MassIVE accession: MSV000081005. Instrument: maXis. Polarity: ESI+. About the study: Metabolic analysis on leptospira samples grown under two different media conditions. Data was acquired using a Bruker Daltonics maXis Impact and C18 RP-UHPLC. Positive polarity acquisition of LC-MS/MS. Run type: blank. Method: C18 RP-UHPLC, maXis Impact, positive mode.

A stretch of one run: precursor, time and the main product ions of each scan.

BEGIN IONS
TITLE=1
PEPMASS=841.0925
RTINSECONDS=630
841.094 15
417.256 7
359.214 6
319.215 12
261.175 22
258.169 5
255.168 5
233.181 13
229.147 11
203.132 53
200.126 18
175.138 15
157.125 5
145.090 19
117.093 27
99.080 7
88.051 10
87.045 100
END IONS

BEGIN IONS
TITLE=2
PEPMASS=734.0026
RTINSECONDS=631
734.004 100
731.517 6
711.012 6
710.503 4
429.291 6
206.146 8
157.126 29
117.092 6
115.077 5
99.084 10
87.046 8
END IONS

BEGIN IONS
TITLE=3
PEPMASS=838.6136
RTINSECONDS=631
823.548 5
475.297 5
417.257 5
319.220 10
316.213 4
261.175 16
258.169 5
233.179 15
229.149 9
204.135 6
203.133 40
200.127 17
175.137 13
145.089 23
117.094 15
99.082 4
88.048 5
87.046 100
END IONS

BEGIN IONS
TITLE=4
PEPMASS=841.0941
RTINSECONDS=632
841.088 11
417.253 5
359.214 5
319.219 9
291.217 5
261.176 11
258.169 8
233.181 9
229.148 7
203.132 42
200.126 17
175.137 11
157.125 5
145.090 12
117.094 24
99.081 6
88.050 5
87.046 100
END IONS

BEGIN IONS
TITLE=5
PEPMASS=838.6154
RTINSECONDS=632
707.461 5
417.259 7
341.202 6
319.215 6
261.175 11
258.168 4
233.179 12
229.149 7
204.134 6
203.132 39
200.127 15
175.135 12
157.126 4
145.088 13
117.093 16
88.051 5
87.046 100
81.032 6
END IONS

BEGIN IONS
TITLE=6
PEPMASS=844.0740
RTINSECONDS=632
844.073 100
841.595 8
841.091 5
823.557 3
765.508 3
475.300 3
417.254 5
341.204 3
319.219 3
261.174 5
229.148 4
204.136 3
203.131 15
200.126 9
145.089 6
117.094 3
87.046 31
81.033 3
END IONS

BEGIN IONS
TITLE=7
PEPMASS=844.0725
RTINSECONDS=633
844.074 100
842.093 3
841.598 7
841.092 4
765.509 2
649.428 3
417.250 3
341.202 4
319.222 3
261.175 7
229.149 4
203.133 17
200.125 9
157.126 3
145.090 8
117.094 3
87.046 47
81.033 4
END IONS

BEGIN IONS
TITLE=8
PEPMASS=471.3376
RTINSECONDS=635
471.338 100
469.390 5
END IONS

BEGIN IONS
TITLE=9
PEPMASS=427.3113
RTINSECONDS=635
427.311 100
90.979 8
73.027 5
END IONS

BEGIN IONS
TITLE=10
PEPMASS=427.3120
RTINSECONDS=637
427.311 100
158.968 10
90.977 7
END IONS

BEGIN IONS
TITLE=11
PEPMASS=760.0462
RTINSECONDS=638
758.025 19
757.513 46
757.009 85
756.511 52
273.213 16
233.180 11
216.929 15
215.169 20
206.148 16
177.124 15
175.138 13
158.129 15
157.126 100
117.093 42
115.077 15
99.081 18
87.048 16
81.032 19
END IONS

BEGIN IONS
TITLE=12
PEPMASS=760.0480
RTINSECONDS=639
758.012 10
757.511 32
757.012 52
756.511 46
371.250 10
295.203 10
273.213 10
233.179 11
216.927 10
215.168 22
206.147 21
177.122 12
175.138 18
158.130 10
157.126 100
117.094 16
99.080 21
81.071 11
END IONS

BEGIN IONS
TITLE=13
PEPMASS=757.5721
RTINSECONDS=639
533.330 6
527.362 7
429.287 9
273.206 5
235.165 8
233.182 14
215.170 27
206.142 12
203.135 8
177.124 9
175.137 15
157.126 100
117.093 25
115.078 18
99.083 23
87.045 28
END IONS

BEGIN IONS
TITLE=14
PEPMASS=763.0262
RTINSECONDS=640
763.026 100
760.554 3
469.320 3
371.246 5
218.925 3
216.920 3
215.167 6
206.143 5
177.121 3
157.125 23
115.077 3
99.084 5
87.045 3
81.035 3
END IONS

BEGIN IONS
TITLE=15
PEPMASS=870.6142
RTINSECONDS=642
870.613 16
868.134 7
475.294 5
417.254 7
341.197 4
319.214 9
287.189 5
261.174 15
258.167 8
233.179 10
229.149 10
203.133 36
200.125 18
175.136 9
145.089 16
117.094 13
87.046 100
81.032 6
END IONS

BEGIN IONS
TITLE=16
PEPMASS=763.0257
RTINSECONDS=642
763.026 100
760.535 5
759.519 5
739.526 5
371.243 4
226.958 5
215.172 7
177.122 8
157.127 28
115.078 5
99.083 7
87.046 7
81.033 12
END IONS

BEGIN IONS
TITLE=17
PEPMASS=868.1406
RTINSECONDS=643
868.139 6
823.552 5
341.200 8
319.217 10
287.192 7
261.174 15
233.182 10
229.145 10
203.132 65
200.125 25
175.136 18
157.125 8
145.090 22
117.093 32
115.077 7
99.079 5
87.046 100
81.032 4
END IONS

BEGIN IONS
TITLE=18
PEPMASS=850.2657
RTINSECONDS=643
445.130 13
430.097 10
429.097 24
373.098 10
372.109 13
371.109 43
361.034 8
360.036 11
359.035 34
357.076 20
356.077 35
355.077 100
300.070 9
299.069 37
297.090 10
285.016 15
223.068 32
167.058 8
END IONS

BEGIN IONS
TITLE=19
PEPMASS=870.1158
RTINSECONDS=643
870.122 19
868.129 9
341.201 6
319.214 8
261.176 23
258.168 9
233.179 12
229.148 12
203.133 44
200.126 26
175.137 21
145.089 14
117.093 30
115.079 8
99.081 6
88.049 7
87.046 100
81.032 8
END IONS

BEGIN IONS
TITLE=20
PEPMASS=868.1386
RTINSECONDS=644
868.135 5
649.429 5
417.255 7
319.222 8
262.182 5
261.177 15
258.169 8
233.181 12
229.147 11
204.135 6
203.132 36
200.128 17
175.136 13
157.126 8
145.089 16
117.092 15
99.081 7
87.046 100
END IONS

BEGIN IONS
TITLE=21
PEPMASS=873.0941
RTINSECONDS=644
873.093 100
871.115 3
870.614 8
870.108 5
823.559 4
475.290 3
417.258 4
341.203 3
319.218 3
261.176 8
258.170 3
229.148 5
203.133 13
200.128 6
117.094 4
99.082 4
87.046 41
81.033 3
END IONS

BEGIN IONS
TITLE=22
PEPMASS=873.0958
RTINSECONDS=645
873.096 100
871.117 5
870.624 8
870.119 6
707.464 3
515.323 3
417.248 4
341.206 3
319.219 3
261.175 7
229.149 6
203.131 15
200.124 7
145.088 7
117.093 3
99.082 3
87.046 46
81.034 3
END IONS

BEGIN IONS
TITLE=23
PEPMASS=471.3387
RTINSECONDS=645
471.337 100
469.323 7
158.967 5
END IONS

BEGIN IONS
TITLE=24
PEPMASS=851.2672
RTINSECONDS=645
445.132 9
431.109 6
430.103 6
429.100 23
373.094 9
372.111 15
371.108 42
359.035 25
358.074 7
357.077 17
356.077 28
355.076 100
300.073 10
299.068 26
297.090 7
285.018 11
239.101 7
223.072 11
END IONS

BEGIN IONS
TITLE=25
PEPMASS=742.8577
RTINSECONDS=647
545.375 11
457.288 23
452.291 13
417.261 15
341.203 15
319.219 21
261.177 17
233.181 13
229.147 16
203.133 35
200.127 34
175.136 28
157.124 20
145.089 12
117.094 44
99.082 17
87.046 100
81.034 19
END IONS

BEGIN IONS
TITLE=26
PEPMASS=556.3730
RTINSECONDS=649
553.855 40
553.368 66
553.298 43
355.069 38
327.205 55
300.073 31
299.070 59
226.954 50
223.069 53
216.927 62
158.967 100
133.087 62
90.979 81
87.047 77
80.950 43
END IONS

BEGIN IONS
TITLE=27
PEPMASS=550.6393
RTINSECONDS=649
550.639 100
208.892 3
158.969 6
90.978 8
END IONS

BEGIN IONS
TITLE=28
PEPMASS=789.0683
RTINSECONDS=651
789.058 7
787.027 7
786.538 40
786.032 47
785.529 25
768.553 6
744.512 7
235.164 9
233.179 14
215.173 17
206.144 12
177.122 7
175.136 9
157.125 100
117.094 12
115.077 11
99.084 33
87.044 17
END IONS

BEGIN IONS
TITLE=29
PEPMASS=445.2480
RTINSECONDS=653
445.249 100
443.338 18
399.244 27
341.199 5
158.968 8
END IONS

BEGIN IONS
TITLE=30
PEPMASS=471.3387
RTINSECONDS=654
471.340 100
80.948 4
END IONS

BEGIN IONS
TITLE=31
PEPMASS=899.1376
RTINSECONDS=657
899.133 27
765.505 8
341.200 7
319.222 9
262.179 7
261.176 17
258.167 13
233.180 18
229.146 15
204.134 8
203.132 59
200.125 28
175.137 14
157.125 8
145.088 16
117.094 19
115.078 7
87.046 100
END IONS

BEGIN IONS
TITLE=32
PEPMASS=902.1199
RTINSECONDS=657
902.114 100
899.639 14
899.129 5
881.599 3
591.381 4
475.299 3
319.219 8
261.176 6
258.172 3
233.178 3
229.150 3
203.132 14
200.125 6
145.087 6
117.096 4
99.082 5
87.046 42
81.034 3
END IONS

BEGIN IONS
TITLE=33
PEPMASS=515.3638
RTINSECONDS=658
515.365 100
469.324 12
175.958 8
158.966 8
107.965 6
END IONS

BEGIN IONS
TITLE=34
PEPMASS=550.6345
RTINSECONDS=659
550.640 100
218.922 3
158.966 4
END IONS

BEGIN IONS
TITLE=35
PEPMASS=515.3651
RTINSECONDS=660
515.363 100
513.399 7
469.327 5
226.962 7
END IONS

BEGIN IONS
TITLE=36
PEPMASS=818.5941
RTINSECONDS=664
818.587 21
816.062 15
815.561 19
815.055 41
429.293 12
295.191 17
235.169 11
226.955 20
216.927 26
215.168 29
206.145 13
177.120 12
157.126 100
131.035 17
117.092 20
87.045 25
END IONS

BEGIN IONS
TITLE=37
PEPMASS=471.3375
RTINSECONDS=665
471.338 100
469.390 5
158.967 5
END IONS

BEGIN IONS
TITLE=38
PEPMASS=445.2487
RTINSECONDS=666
445.249 100
443.342 22
443.304 9
400.250 5
399.242 20
341.204 8
175.037 6
158.966 7
107.969 7
END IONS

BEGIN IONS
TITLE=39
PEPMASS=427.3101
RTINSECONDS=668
427.310 100
226.958 11
162.999 5
158.967 24
107.968 5
90.979 21
END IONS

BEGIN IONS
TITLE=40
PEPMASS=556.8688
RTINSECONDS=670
554.358 22
553.871 19
515.336 26
355.075 16
226.957 36
216.929 46
158.968 100
133.091 26
90.978 36
87.046 33
80.951 40
END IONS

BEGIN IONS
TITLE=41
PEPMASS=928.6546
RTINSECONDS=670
928.662 23
925.688 7
823.545 8
765.509 7
417.255 8
341.203 8
261.174 14
226.953 7
216.923 7
203.130 40
200.126 24
157.125 10
117.093 25
115.077 8
99.082 7
88.048 7
87.045 100
81.032 14
END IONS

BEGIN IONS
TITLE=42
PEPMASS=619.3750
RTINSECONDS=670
619.375 100
617.418 18
616.583 7
573.366 9
540.011 9
477.997 7
226.955 8
158.969 10
END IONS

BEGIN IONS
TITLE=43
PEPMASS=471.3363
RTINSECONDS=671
471.337 100
135.007 5
107.972 5
END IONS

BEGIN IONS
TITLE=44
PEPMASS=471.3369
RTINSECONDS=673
471.337 100
469.391 7
158.965 4
END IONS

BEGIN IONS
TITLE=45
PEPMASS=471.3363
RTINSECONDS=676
471.335 100
469.382 5
469.320 8
158.963 5
END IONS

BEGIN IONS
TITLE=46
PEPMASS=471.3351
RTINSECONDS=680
471.336 100
469.403 6
132.990 5
END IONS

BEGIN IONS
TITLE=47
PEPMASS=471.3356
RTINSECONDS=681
471.337 100
469.399 4
158.967 5
90.978 5
80.949 6
END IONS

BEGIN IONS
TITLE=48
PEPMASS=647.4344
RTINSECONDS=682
647.434 100
645.507 6
533.336 5
226.955 9
158.967 8
87.045 21
END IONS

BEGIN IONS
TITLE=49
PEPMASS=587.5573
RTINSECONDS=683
587.555 100
243.945 4
216.922 5
158.966 5
90.977 3
END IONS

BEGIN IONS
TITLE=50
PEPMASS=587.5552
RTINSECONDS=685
587.555 100
226.953 3
END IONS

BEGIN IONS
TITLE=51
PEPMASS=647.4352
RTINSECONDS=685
647.439 100
226.955 15
158.965 13
90.978 12
87.045 20
END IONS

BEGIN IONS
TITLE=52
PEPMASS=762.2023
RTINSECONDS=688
748.517 15
475.297 20
319.217 21
287.188 20
261.173 18
258.166 24
233.179 20
229.148 33
226.954 42
216.925 17
203.129 47
200.127 27
175.136 26
158.968 14
145.089 23
117.093 27
99.082 18
87.045 100
END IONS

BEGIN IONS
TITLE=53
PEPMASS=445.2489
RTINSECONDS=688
445.246 100
443.341 26
443.307 12
400.239 7
399.239 21
341.198 11
226.957 7
158.968 12
90.977 10
73.027 5
END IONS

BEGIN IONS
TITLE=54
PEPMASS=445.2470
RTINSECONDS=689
445.246 100
443.337 18
443.310 15
443.271 6
399.244 29
338.351 5
175.042 5
158.965 11
107.969 7
90.978 19
END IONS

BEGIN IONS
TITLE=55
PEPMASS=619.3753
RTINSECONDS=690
619.373 100
617.600 6
617.473 7
617.412 19
616.589 12
573.369 10
558.026 9
540.007 10
END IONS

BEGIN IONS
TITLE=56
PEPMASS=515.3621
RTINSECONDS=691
515.362 100
469.315 10
243.946 9
226.958 8
158.966 13
107.968 14
90.976 11
END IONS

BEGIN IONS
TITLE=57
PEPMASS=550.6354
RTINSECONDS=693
550.634 100
547.351 5
355.080 4
226.953 3
133.089 5
END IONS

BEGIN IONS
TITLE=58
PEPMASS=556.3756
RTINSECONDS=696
554.432 28
554.358 52
553.849 38
553.484 29
553.354 63
553.296 24
327.204 36
285.014 25
226.955 83
223.067 28
218.924 34
216.927 100
177.112 42
158.965 100
133.087 55
90.977 67
87.045 45
END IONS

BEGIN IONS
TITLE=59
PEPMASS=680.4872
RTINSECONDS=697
678.416 18
677.500 4
677.416 38
665.469 7
664.463 31
663.460 83
609.403 10
608.399 43
607.396 100
553.342 7
552.340 32
551.334 93
497.271 4
496.275 26
495.272 72
439.208 11
226.956 4
216.927 6
END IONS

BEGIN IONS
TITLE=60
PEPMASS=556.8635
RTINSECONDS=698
555.325 22
554.351 28
515.323 28
226.953 34
218.921 33
216.926 100
158.967 83
133.090 78
90.977 48
89.061 22
87.045 92
END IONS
